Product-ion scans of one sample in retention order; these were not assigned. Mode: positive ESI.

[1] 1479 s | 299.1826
'57.0376','24'; '73.0485','67'; '79.0527','42'; '133.1000','36'; '156.8826','39'; '172.8570','83'; '179.0031','21'; '184.8659','64'; '190.9967','65'; '191.9975','44'; '192.9991','131'; '207.0016','136'; '207.0186','442'; '209.0382','46'; '222.9558','94'; '250.9850','999'; '267.0003','232'; '267.0208','399'; '281.0420','132'; '283.0301','53'; '283.0524','796'; '299.1870','955'

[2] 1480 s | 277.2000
'56.9702','91'; '57.0751','196'; '67.0558','149'; '72.9383','103'; '84.9612','297'; '127.8572','114'; '130.9007','150'; '132.9764','93'; '143.8615','218'; '144.8652','194'; '149.0220','295'; '152.0638','199'; '156.8866','114'; '171.1192','132'; '171.1376','999'; '179.1084','310'; '193.9002','84'; '194.8594','394'; '212.8797','118'; '217.9835','119'; '219.1383','90'; '235.1723','649'

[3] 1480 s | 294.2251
'57.0718','138'; '69.0708','27'; '84.9614','52'; '86.0982','67'; '91.0536','27'; '92.0570','46'; '143.8564','38'; '146.0704','39'; '149.0184','29'; '162.8290','41'; '171.1367','999'; '172.8632','184'; '185.9576','33'; '201.0424','45'; '211.8945','47'; '276.1059','53'

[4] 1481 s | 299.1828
'73.0509','50'; '75.0466','57'; '83.0849','46'; '84.9610','57'; '109.0982','61'; '118.9213','48'; '180.9958','88'; '192.9930','184'; '204.9835','78'; '205.0170','109'; '207.0175','47'; '209.0340','58'; '239.8716','67'; '250.9837','492'; '257.2448','47'; '265.0282','59'; '267.0156','537'; '268.9954','54'; '281.0534','183'; '282.0400','55'; '283.0482','929'; '299.1825','999'

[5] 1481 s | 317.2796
'56.9646','55'; '68.9427','60'; '84.9602','168'; '90.0942','23'; '95.0925','71'; '121.0695','53'; '126.9480','82'; '139.8835','86'; '144.8720','58'; '156.8881','258'; '157.0092','91'; '201.0323','69'; '203.8908','35'; '230.2451','496'; '230.8747','74'; '230.8929','110'; '256.2375','116'; '256.2614','999'; '317.2779','496'

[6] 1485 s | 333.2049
'55.0593','49'; '79.0571','233'; '84.9573','815'; '98.9851','489'; '145.0997','316'; '157.1010','82'; '173.1299','172'; '187.1129','448'; '197.0977','184'; '199.1069','277'; '208.0315','189'; '227.1393','197'; '232.8224','100'; '232.8375','300'; '269.1819','107'; '269.1962','752'; '287.1926','999'; '315.1919','349'

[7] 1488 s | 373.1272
'73.0483','318'; '183.0283','61'; '192.9986','68'; '211.0190','75'; '248.9879','88'; '250.9722','229'; '250.9882','61'; '251.9643','66'; '252.9662','533'; '266.9989','302'; '267.0196','76'; '268.0012','164'; '268.9969','999'; '270.9709','77'; '282.0480','82'; '283.0509','229'; '297.0667','63'; '300.0571','94'; '325.0692','97'; '343.0818','741'; '357.0661','559'; '358.1049','199'

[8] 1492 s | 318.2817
'57.0734','14'; '70.0663','27'; '106.0871','15'; '114.0712','107'; '127.8932','29'; '146.0986','13'; '148.9640','30'; '202.8816','21'; '256.2632','101'; '256.2736','38'; '274.2488','12'; '274.2737','152'; '282.2597','550'; '300.2680','80'; '318.2799','999'

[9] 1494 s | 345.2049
'77.0406','81'; '98.9840','183'; '136.9308','143'; '139.0545','181'; '140.9213','509'; '153.0728','57'; '167.0556','40'; '168.0438','119'; '171.0252','160'; '184.8575','83'; '185.0312','125'; '186.9678','63'; '195.0349','214'; '201.0360','348'; '214.9204','202'; '226.8206','185'; '250.9953','97'; '267.0298','50'; '313.0325','108'; '327.0475','166'; '328.0795','999'; '345.2024','171'

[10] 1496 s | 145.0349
'56.9652','64'; '60.9873','263'; '62.9291','234'; '62.9855','999'; '69.0376','52'; '116.0626','136'; '127.0377','95'

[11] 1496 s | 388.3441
'71.0916','24'; '73.0494','223'; '83.0521','78'; '111.0462','40'; '129.0555','146'; '133.0173','22'; '207.0337','55'; '236.9574','59'; '248.9769','60'; '250.9654','257'; '265.0194','31'; '267.0024','946'; '268.9800','86'; '281.0550','208'; '355.0695','999'; '371.0780','83'; '371.0980','211'

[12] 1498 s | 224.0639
'76.0313','22'; '96.9372','50'; '115.9999','31'; '132.9259','34'; '133.0097','25'; '133.9256','34'; '137.9610','47'; '149.0179','27'; '161.9565','28'; '162.9755','37'; '163.9308','28'; '163.9754','121'; '165.9882','127'; '176.9791','49'; '189.9926','40'; '190.0236','91'; '190.9938','20'; '191.0070','30'; '191.9990','648'; '207.0288','21'; '208.0305','999'; '224.0664','49'

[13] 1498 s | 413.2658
'174.8602','140'; '196.9205','50'; '413.2675','999'

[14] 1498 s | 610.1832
'73.0499','260'; '147.0655','203'; '147.0732','37'; '149.0498','37'; '221.0830','653'; '248.9897','96'; '250.9515','72'; '250.9696','97'; '265.0231','87'; '267.0001','867'; '281.0493','841'; '326.9602','386'; '339.0357','84'; '355.0577','400'; '355.0785','999'; '400.9593','61'; '400.9869','229'; '415.0279','279'

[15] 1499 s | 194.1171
'51.0267','97'; '58.0675','99'; '65.0380','42'; '77.0403','384'; '78.0353','23'; '81.9351','47'; '87.0452','36'; '89.0411','24'; '107.0508','999'; '134.8946','120'; '135.0454','880'; '148.9051','32'; '180.9038','104'; '194.1203','574'

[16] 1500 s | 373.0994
'73.0495','318'; '74.0543','59'; '75.0449','29'; '98.9799','34'; '98.9880','34'; '151.0403','63'; '224.9284','77'; '224.9413','115'; '248.9879','81'; '250.9612','189'; '250.9875','337'; '251.9685','270'; '252.9682','621'; '265.0257','55'; '267.0035','528'; '268.9743','84'; '268.9982','999'; '281.0610','114'; '283.0531','143'; '286.9975','115'; '357.0670','659'; '357.0830','354'

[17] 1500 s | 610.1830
'73.0468','77'; '147.0666','76'; '221.0665','31'; '221.0835','179'; '265.0117','130'; '266.9986','434'; '281.0526','380'; '326.9661','106'; '341.0173','96'; '355.0669','999'; '371.1161','53'; '400.9813','283'; '415.0440','190'; '489.0309','122'; '577.1265','83'

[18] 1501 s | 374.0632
'73.0504','117'; '80.9763','71'; '98.9850','999'; '174.9872','182'; '176.9878','226'; '251.0048','186'; '251.9742','21'; '252.9534','73'; '253.0036','156'; '253.9585','62'; '253.9682','31'; '269.0026','139'; '269.9995','150'; '329.0022','130'; '358.0571','49'; '358.0727','136'

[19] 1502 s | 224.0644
'57.0738','29'; '73.0487','57'; '84.9629','26'; '112.9373','50'; '118.9222','31'; '118.9954','41'; '120.0019','78'; '133.0089','77'; '134.0199','110'; '137.9647','84'; '161.9547','36'; '163.9381','36'; '163.9700','79'; '172.8645','50'; '177.9831','38'; '191.0027','118'; '191.9992','588'; '207.0371','123'; '208.0324','999'; '210.0154','34'

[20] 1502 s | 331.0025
'80.9743','133'; '98.9854','999'; '100.9864','40'; '174.9947','46'; '176.9893','118'

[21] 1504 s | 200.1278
'55.0224','190'; '55.0582','48'; '55.9359','959'; '56.9471','169'; '68.0517','211'; '69.0748','53'; '71.9286','245'; '71.9340','163'; '72.9386','602'; '81.0356','231'; '84.0836','999'; '84.9599','177'; '96.9559','126'; '117.9346','278'; '128.9501','291'; '140.9084','76'; '140.9632','228'; '154.0908','637'; '158.9594','404'; '182.1197','865'

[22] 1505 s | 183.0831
'51.0267','24'; '55.0561','76'; '55.9380','421'; '56.9441','999'; '71.9269','87'; '72.9387','233'; '77.0410','449'; '80.9722','154'; '96.9323','134'; '97.9689','743'; '98.9799','187'; '100.9284','69'; '100.9348','103'; '105.0318','52'; '115.0519','311'; '128.0598','116'; '141.9585','325'; '168.0750','66'

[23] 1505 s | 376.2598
'57.0736','40'; '98.9862','15'; '108.0441','10'; '125.0705','25'; '126.0567','17'; '191.1171','26'; '192.1047','8'; '208.1448','26'; '209.1263','85'; '210.1122','15'; '218.1254','32'; '219.1086','26'; '260.1418','17'; '274.1974','8'; '275.1741','81'; '292.2036','103'; '293.1819','90'; '301.2276','17'; '302.1842','191'; '358.2419','23'; '358.2643','8'; '376.2563','999'

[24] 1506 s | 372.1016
'73.0483','480'; '74.0503','149'; '80.9745','108'; '98.9855','594'; '133.0097','100'; '148.0641','113'; '174.9964','141'; '192.0005','129'; '207.9888','173'; '223.9338','199'; '249.9919','442'; '250.9683','243'; '250.9939','211'; '251.9645','402'; '265.0226','98'; '266.0315','217'; '266.9966','359'; '268.0005','999'; '282.0513','526'; '286.0164','90'; '327.0816','96'; '356.0711','515'

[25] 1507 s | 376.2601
'57.0725','46'; '125.0702','22'; '126.0575','19'; '191.1135','17'; '208.1365','11'; '208.1486','16'; '209.1274','114'; '210.1120','10'; '218.1314','45'; '219.1137','24'; '260.1444','9'; '260.1629','8'; '274.1866','10'; '275.1732','81'; '292.2028','118'; '293.1822','74'; '293.1988','16'; '302.1832','206'; '358.2274','9'; '358.2485','12'; '358.2640','7'; '376.2560','999'

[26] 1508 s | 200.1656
'55.9358','999'; '56.9699','46'; '71.9266','207'; '72.0484','207'; '72.9402','937'; '84.0840','223'; '89.9398','231'; '113.9616','65'; '122.9506','203'; '126.0934','342'; '128.9532','208'; '154.0863','151'; '182.1263','82'

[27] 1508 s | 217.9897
'81.0362','28'; '83.0463','47'; '84.0829','211'; '106.9878','32'; '128.1099','93'; '152.1148','127'; '156.1018','173'; '200.1274','999'

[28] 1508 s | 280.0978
'65.0409','97'; '78.0411','59'; '93.0359','52'; '121.0313','221'; '122.0285','44'; '149.0251','999'; '150.0278','938'; '201.0506','152'; '202.0448','257'

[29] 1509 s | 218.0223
'55.0535','24'; '70.0673','93'; '83.0508','44'; '84.0800','212'; '84.9607','29'; '128.1039','90'; '152.1011','79'; '156.0980','60'; '182.1132','64'; '200.1276','999'

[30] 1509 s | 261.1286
'56.9433','49'; '56.9678','272'; '84.9602','120'; '84.9635','278'; '113.9060','208'; '127.8885','999'; '134.9734','75'; '136.0717','152'; '143.9478','312'; '144.8877','235'; '145.8606','157'; '160.9966','375'; '173.8531','171'; '201.8871','946'; '217.0521','287'

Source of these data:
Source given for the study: vinegar
Instrument: Agilent 5977B,  TripleTOF5600
Sample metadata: material: commercial vinegar
Project: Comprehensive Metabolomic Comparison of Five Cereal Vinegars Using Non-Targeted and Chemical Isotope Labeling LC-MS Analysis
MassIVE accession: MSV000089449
